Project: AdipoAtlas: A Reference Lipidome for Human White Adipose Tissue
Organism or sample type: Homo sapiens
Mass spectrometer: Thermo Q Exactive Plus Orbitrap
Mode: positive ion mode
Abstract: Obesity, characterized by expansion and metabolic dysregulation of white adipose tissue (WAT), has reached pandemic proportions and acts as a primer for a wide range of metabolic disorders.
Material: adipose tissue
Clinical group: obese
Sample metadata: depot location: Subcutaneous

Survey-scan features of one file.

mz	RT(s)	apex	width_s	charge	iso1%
745.594	1041	7.5e5	9	-	-
658.540	1041	6.9e5	9	-	-
102.092	1042	3.7e6	35	1	9
184.073	1042	2.8e6	7	-	-
692.559	1042	2.1e6	14	1	46
177.055	1042	1.9e6	2	-	-
674.511	1042	4.8e5	10	1	32
746.509	1043	2.8e6	11	1	50
772.525	1043	1.1e6	12	1	54
177.055	1045	1.9e6	3	-	-
214.084	1045	1.5e6	10	-	-
797.615	1045	6.5e5	14	-	-
752.549	1046	9.1e5	11	-	-
768.491	1046	4.8e5	12	-	-
146.980	1046	3.4e6	7	-	-
159.011	1046	1.9e6	20	-	-
118.065	1047	1.9e6	8	-	-
177.055	1048	1.9e6	3	-	-
573.487	1048	1.4e6	11	1	37
629.454	1048	6.3e5	15	1	49
790.572	1048	5.4e6	18	1	54
765.559	1048	4.9e6	15	-	-
718.575	1048	3.6e6	18	1	47
613.480	1048	3.1e6	16	1	45
184.073	1048	2.5e6	4	-	-
521.512	1048	1.5e6	9	-	-
816.587	1049	2.5e6	17	1	58
858.559	1049	6.4e5	10	-	-
806.545	1049	5.5e5	10	1	49
520.509	1050	4.0e6	9	-	-
773.588	1050	2.4e6	17	-	-
820.621	1050	1.3e6	11	1	53
780.530	1050	9.0e5	12	1	47
833.546	1050	4.8e5	11	-	-
184.073	1051	2.0e6	11	-	-
214.095	1051	1.3e6	17	-	-
177.055	1052	1.9e6	5	-	-
772.584	1052	4.8e6	32	-	-
832.543	1052	1.0e6	13	-	-
576.475	1052	8.2e5	8	-	-
560.501	1053	4.9e6	10	1	37
832.582	1053	7.8e5	16	1	60
146.980	1054	3.3e6	7	-	-
794.568	1054	6.5e5	18	-	-
742.539	1054	5.1e5	7	-	-
226.951	1054	5.4e5	13	-	-
215.096	1054	5.0e5	9	-	-
214.084	1055	1.5e6	3	-	-
164.013	1055	9.4e5	53	-	-
114.092	1056	1.3e6	37	1	9
1128.024	1056	5.4e5	6	1	65
722.509	1056	5.4e5	10	-	-
177.055	1057	2.1e6	5	-	-
802.571	1057	5.6e5	12	-	-
214.085	1058	1.5e6	4	-	-
146.980	1058	3.5e6	2	-	-
118.065	1059	2.0e6	31	-	-
700.527	1060	3.0e6	12	1	43
606.486	1060	1.4e6	7	1	30
780.589	1060	3.3e6	26	1	56
639.496	1060	2.1e6	7	1	37
177.055	1060	2.1e6	22	-	-
149.023	1060	2.0e6	39	-	-
1158.034	1060	1.4e6	6	1	82
564.535	1060	1.0e6	8	1	30
655.469	1060	5.2e5	6	-	-
146.980	1061	3.2e6	4	-	-
856.582	1061	1.3e6	9	1	67
726.543	1061	1.0e6	12	1	50
141.000	1062	4.8e6	6	-	-
146.980	1062	3.1e6	3	-	-
214.084	1062	1.6e6	25	-	-
159.011	1063	2.0e6	26	-	-
753.587	1064	3.9e6	9	1	45
544.303	1064	8.9e5	12	1	31
824.538	1064	5.1e5	8	1	47
634.540	1065	4.2e6	18	1	39
757.554	1065	1.9e6	24	-	-
798.540	1065	1.4e6	25	-	-
144.982	1065	5.7e6	17	-	-
738.542	1065	9.1e5	11	1	61
761.622	1065	6.4e5	6	-	-
770.060	1066	9.2e5	5	-	-
756.551	1066	4.4e6	22	-	-
141.000	1066	3.5e6	2	-	-
570.509	1066	9.7e5	9	1	40
798.600	1066	8.2e5	10	-	-
734.603	1067	4.8e5	5	-	-
704.558	1067	1.6e6	13	-	-
609.528	1067	1.4e6	11	1	23
783.636	1067	1.3e6	14	1	58
760.614	1068	1.5e6	4	1	64
684.203	1068	1.5e6	11	-	-
730.573	1068	8.8e5	15	-	-
757.593	1068	8.3e5	15	-	-
686.200	1068	5.6e5	10	1	52
1162.355	1068	5.4e5	13	-	-
591.498	1068	4.8e5	13	1	45
760.619	1068	2.3e6	11	1	43
214.095	1068	1.4e6	13	-	-
190.144	1068	1.0e6	6	-	-
734.603	1068	7.4e5	10	-	-
756.589	1070	1.8e6	17	-	-
705.561	1070	7.3e5	10	-	-
792.552	1070	6.1e5	7	1	66
141.000	1070	4.8e6	7	-	-
760.555	1070	1.5e6	9	-	-
685.202	1070	8.3e5	10	-	-
760.548	1071	2.9e6	15	1	47
760.641	1071	7.1e5	10	1	44
799.603	1071	5.0e5	26	-	-
771.575	1071	1.1e6	9	2	84
761.634	1071	5.0e5	15	-	-
102.092	1072	2.1e6	4	-	-
1162.857	1072	8.0e5	7	2	75
1150.351	1072	5.2e5	3	-	-
737.578	1073	2.5e6	14	-	-
190.144	1073	1.3e6	6	2	13
125.000	1073	1.0e6	19	-	-
361.273	1073	5.6e5	8	-	-
1175.865	1073	5.4e5	3	-	-
190.395	1073	5.3e5	15	-	-
786.638	1073	4.7e5	12	-	-
790.613	1074	5.8e5	4	-	-
399.769	1075	5.9e5	13	-	-
190.144	1076	1.0e6	2	-	-
810.654	1076	8.7e5	20	-	-
578.373	1076	6.0e5	5	-	-
727.546	1076	7.9e5	11	1	37
574.314	1076	6.7e5	8	-	-
752.559	1077	4.8e5	8	-	-
783.068	1078	1.5e6	22	-	-
726.543	1078	1.6e6	11	-	-
799.544	1078	6.2e5	24	1	44
813.609	1079	2.3e6	12	-	-
141.000	1079	5.4e6	8	-	-
809.652	1079	1.3e6	22	-	-
745.557	1079	7.6e5	12	-	-
149.023	1080	1.8e6	10	-	-
797.624	1080	9.8e5	15	-	-
160.023	1081	6.9e5	30	-	-
718.538	1081	3.1e6	10	-	-
837.619	1081	2.6e6	16	-	-
796.622	1081	1.9e6	12	-	-
744.553	1081	1.5e6	11	-	-
747.572	1081	5.5e5	17	-	-
807.574	1082	1.0e6	10	2	117
596.525	1082	9.5e5	12	-	-
850.553	1083	2.0e6	15	1	54
214.095	1083	1.4e6	20	-	-
659.544	1083	1.3e6	10	-	-
779.603	1083	1.0e6	15	1	47
834.586	1083	6.8e5	11	1	23
684.556	1083	6.1e5	7	-	-
214.084	1083	1.4e6	10	-	-
103.956	1083	9.0e5	17	-	-
838.622	1083	6.9e5	14	-	-
738.542	1084	7.5e5	11	1	44
589.566	1084	5.8e5	10	1	48
706.574	1084	4.8e5	15	1	51
836.616	1084	4.6e6	14	-	-
658.540	1084	3.0e6	11	-	-
719.541	1084	1.3e6	12	-	-
746.570	1085	1.1e6	15	-	-
848.556	1085	6.4e5	8	1	62
146.980	1085	3.0e6	7	-	-
663.496	1085	7.3e5	10	1	55
900.569	1086	9.0e5	10	1	47
177.055	1087	2.1e6	11	-	-
149.023	1087	2.0e6	19	-	-
118.065	1087	2.0e6	8	-	-
159.030	1088	1.0e6	10	-	-
160.023	1088	6.8e5	18	-	-
813.619	1088	2.0e6	13	1	29
795.575	1088	1.2e6	16	2	83
790.535	1088	1.1e6	9	1	61
820.582	1088	5.5e5	13	-	-
141.000	1090	5.0e6	13	-	-
214.084	1090	1.9e6	21	-	-
748.585	1091	3.2e6	18	1	47
812.614	1091	2.2e6	6	-	-
878.576	1091	5.5e5	12	1	26
821.083	1091	5.2e5	13	2	72
784.586	1091	4.9e5	10	-	-
782.605	1092	1.1e6	13	1	54
819.609	1092	8.2e5	15	-	-
787.642	1092	5.1e5	7	-	-
196.648	1092	4.9e5	15	-	-
159.030	1092	8.6e5	3	-	-
876.569	1095	4.2e6	14	1	50
809.084	1095	2.0e6	11	-	-
824.556	1095	1.8e6	14	1	49
818.605	1095	1.6e6	15	-	-
786.638	1095	1.2e6	6	-	-
146.980	1095	3.2e6	3	-	-
159.011	1096	2.0e6	22	-	-
114.092	1097	1.4e6	10	-	-
866.541	1097	5.6e5	10	-	-
102.092	1098	3.1e6	26	-	-
184.073	1098	1.6e6	4	-	-
786.638	1098	7.2e5	7	-	-
177.055	1099	2.3e6	7	-	-
214.095	1099	1.7e6	39	-	-
118.065	1099	2.1e6	14	-	-
766.535	1100	5.1e5	9	1	53
733.621	1101	2.3e6	14	1	49
744.553	1101	2.8e6	10	1	41
752.558	1101	1.6e6	11	1	59
639.496	1102	1.8e6	11	1	41
579.438	1102	1.3e6	10	1	42
586.541	1102	5.5e5	10	-	-
146.980	1102	3.5e6	9	-	-
177.055	1102	2.2e6	4	-	-
541.483	1102	7.6e5	11	-	-
1130.959	1102	7.2e5	11	1	47
114.092	1103	1.3e6	4	-	-
149.023	1104	1.9e6	4	-	-
776.559	1104	1.2e6	10	1	57
524.540	1104	1.2e6	10	1	43
285.242	1104	2.8e6	10	1	22
634.540	1104	2.3e6	11	1	46
1156.975	1105	1.2e6	10	-	-
1129.955	1105	8.7e5	10	-	-
568.502	1105	8.7e5	11	1	27
114.092	1105	1.3e6	2	-	-
340.293	1107	6.6e5	10	-	-
660.556	1107	5.6e6	11	1	52
605.454	1107	3.6e6	14	1	40
796.622	1107	1.4e6	11	1	51
1155.971	1107	1.4e6	11	-	-
691.527	1107	6.1e5	11	-	-
657.467	1107	5.9e5	13	1	49
313.273	1108	5.6e6	11	1	20
146.980	1108	3.4e6	7	-	-
567.498	1108	2.3e6	11	-	-
1181.987	1108	8.8e5	9	1	94
311.258	1108	4.6e6	10	1	22
339.289	1108	2.8e6	12	-	-
612.556	1108	2.6e6	11	1	38
686.571	1108	8.4e5	10	1	45
665.511	1109	4.2e6	12	1	45
681.485	1109	5.5e5	12	-	-
184.073	1109	1.8e6	5	1	6
114.092	1109	1.4e6	10	-	-
662.562	1109	6.0e5	11	1	17
214.084	1110	1.6e6	17	-	-
572.525	1110	1.3e6	25	1	42
550.556	1111	4.6e6	9	1	38
836.617	1111	1.2e6	10	-	-
572.538	1111	8.7e5	7	1	45
445.636	1111	6.5e5	10	-	-
102.092	1111	5.1e6	3	-	-
745.619	1111	2.9e6	12	1	39
820.621	1111	1.5e6	20	1	53
772.611	1111	9.6e5	10	1	23
800.616	1111	8.6e5	9	1	52
797.652	1111	7.1e5	25	1	63
834.559	1111	6.1e5	8	1	59
767.602	1111	6.0e5	9	1	30
721.583	1111	5.8e5	11	-	-
902.585	1111	4.8e5	11	-	-
776.607	1112	6.3e5	18	-	-
149.023	1113	2.1e6	23	-	-
103.956	1115	1.2e6	30	-	-
146.980	1115	3.1e6	3	-	-
118.065	1116	2.1e6	7	-	-
160.023	1116	8.7e5	13	-	-
740.556	1116	3.6e6	12	1	41
834.598	1116	2.8e6	13	1	50
177.055	1116	2.2e6	10	-	-
815.625	1116	6.2e5	14	-	-
774.600	1117	5.2e6	19	1	58
816.587	1117	2.7e6	12	1	53
728.558	1117	1.5e6	11	1	40
184.073	1117	1.5e6	5	-	-
770.569	1117	7.7e5	14	-	-
796.584	1117	7.0e5	13	-	-
118.065	1118	2.1e6	13	-	-
702.543	1120	4.2e6	11	1	42
638.572	1120	3.2e6	11	1	41
337.273	1120	3.0e6	11	1	22
664.587	1120	2.0e6	11	-	-
593.514	1120	1.8e6	10	1	49
619.529	1120	1.5e6	10	1	41
724.524	1120	6.5e5	12	1	46
657.485	1121	2.5e6	16	-	-
683.483	1121	5.5e5	15	-	-
141.000	1121	5.6e6	7	-	-
1235.021	1122	4.7e5	10	-	-
214.084	1122	1.8e6	14	-	-
430.380	1123	9.1e5	10	-	-
638.562	1123	2.4e6	10	-	-
665.590	1123	8.2e5	12	1	24
1234.018	1123	5.7e5	10	-	-
644.521	1123	5.6e5	10	1	20
796.522	1123	4.8e5	9	-	-
537.488	1124	1.2e6	22	1	35
631.470	1124	4.3e6	17	1	44
184.073	1124	1.3e6	2	-	-
658.489	1124	1.1e6	15	-	-
772.622	1125	5.5e6	13	1	47
774.540	1125	2.0e6	12	-	-
771.635	1125	1.0e6	15	-	-
778.574	1125	9.0e5	10	1	49
822.637	1125	5.9e5	29	1	63
141.000	1126	4.7e6	5	-	-
775.543	1126	8.7e5	10	-	-
748.612	1127	2.1e6	18	1	20
102.128	1127	5.6e5	75	-	-
146.980	1127	3.6e6	15	-	-
103.956	1127	1.0e6	13	-	-
141.000	1128	4.5e6	3	-	-
102.092	1129	3.0e6	5	-	-
149.023	1129	2.4e6	3	-	-
665.511	1130	6.0e5	11	-	-
768.588	1131	2.5e6	18	1	47
792.587	1131	2.1e6	20	1	44
742.573	1131	1.4e6	16	1	40
164.013	1131	1.0e6	71	-	-
177.055	1132	2.4e6	10	-	-
758.221	1132	1.2e6	10	1	66
589.536	1132	6.8e5	8	-	-
141.000	1132	5.3e6	10	-	-
159.030	1132	1.1e6	54	-	-
288.922	1132	6.4e5	22	-	-
548.540	1132	5.0e5	9	-	-
223.096	1133	1.4e6	73	-	-
214.095	1133	1.3e6	13	-	-
214.085	1133	1.5e6	23	-	-
796.621	1134	5.0e6	25	1	51
588.532	1134	1.6e6	9	-	-
226.951	1134	1.3e6	21	-	-
566.551	1134	1.1e6	10	-	-
125.986	1134	9.4e5	74	-	-
818.603	1134	7.6e5	19	-	-
668.530	1136	6.5e5	8	1	26
159.011	1137	2.2e6	50	-	-
570.547	1137	5.1e5	11	-	-
838.631	1138	2.0e6	16	1	56
728.558	1138	1.7e6	13	1	50
667.527	1138	1.4e6	11	-	-
605.584	1138	1.2e6	10	1	37
614.548	1138	1.1e6	10	-	-
666.579	1138	5.6e5	7	-	-
662.572	1138	8.8e5	11	1	48
647.501	1138	5.6e5	10	1	42
146.980	1139	3.5e6	6	1	6
577.480	1139	1.4e6	24	-	-
592.566	1139	8.9e5	10	1	43
619.470	1139	5.4e5	11	-	-
177.055	1140	2.4e6	19	-	-
214.085	1141	1.9e6	8	-	-
578.483	1142	5.1e5	23	-	-
603.496	1143	2.9e6	9	1	39
732.590	1143	5.3e5	25	1	45
598.540	1143	2.3e6	10	1	42
591.496	1143	2.2e6	12	1	44
114.092	1143	1.6e6	58	-	-
629.511	1143	1.2e6	9	1	43
901.637	1143	1.2e6	10	1	55
624.556	1143	1.2e6	11	1	42
759.609	1143	4.9e5	19	-	-
102.092	1144	3.5e6	27	-	-
551.503	1144	1.9e6	11	1	35
184.073	1144	1.7e6	8	-	-
563.503	1144	1.3e6	10	1	44
299.258	1144	7.2e5	11	1	17
849.624	1144	5.3e5	10	1	66
607.470	1144	5.1e5	9	1	47
146.980	1145	3.3e6	5	-	-
968.710	1145	7.3e5	10	1	58
160.023	1145	7.7e5	36	-	-
815.635	1146	1.4e6	33	1	26
836.614	1146	4.9e5	10	1	58
943.697	1146	1.1e6	9	-	-
214.084	1147	1.7e6	8	-	-
814.632	1148	2.8e6	32	-	-
942.694	1148	2.0e6	9	-	-
587.544	1148	8.5e5	12	-	-
849.606	1148	7.7e5	12	-	-
219.174	1150	6.7e5	57	-	-
184.073	1150	2.6e6	10	-	-
758.605	1150	9.9e5	28	-	-
101.079	1150	7.7e5	396	-	-
797.594	1150	5.2e5	15	-	-
118.065	1152	2.0e6	14	-	-
796.108	1152	6.2e5	8	-	-
214.095	1153	1.5e6	18	-	-
791.625	1153	2.0e6	15	1	17
827.575	1153	5.6e5	12	-	-
107.050	1153	5.2e5	8	-	-
809.618	1154	6.1e5	10	-	-
548.504	1155	3.3e6	11	1	43
160.023	1155	6.9e5	3	-	-
214.084	1155	1.9e6	9	-	-
811.099	1156	5.5e5	13	-	-
811.601	1157	5.0e6	19	-	-
662.572	1157	9.7e5	9	-	-
826.572	1157	8.7e5	19	-	-
809.116	1157	7.3e5	7	-	-
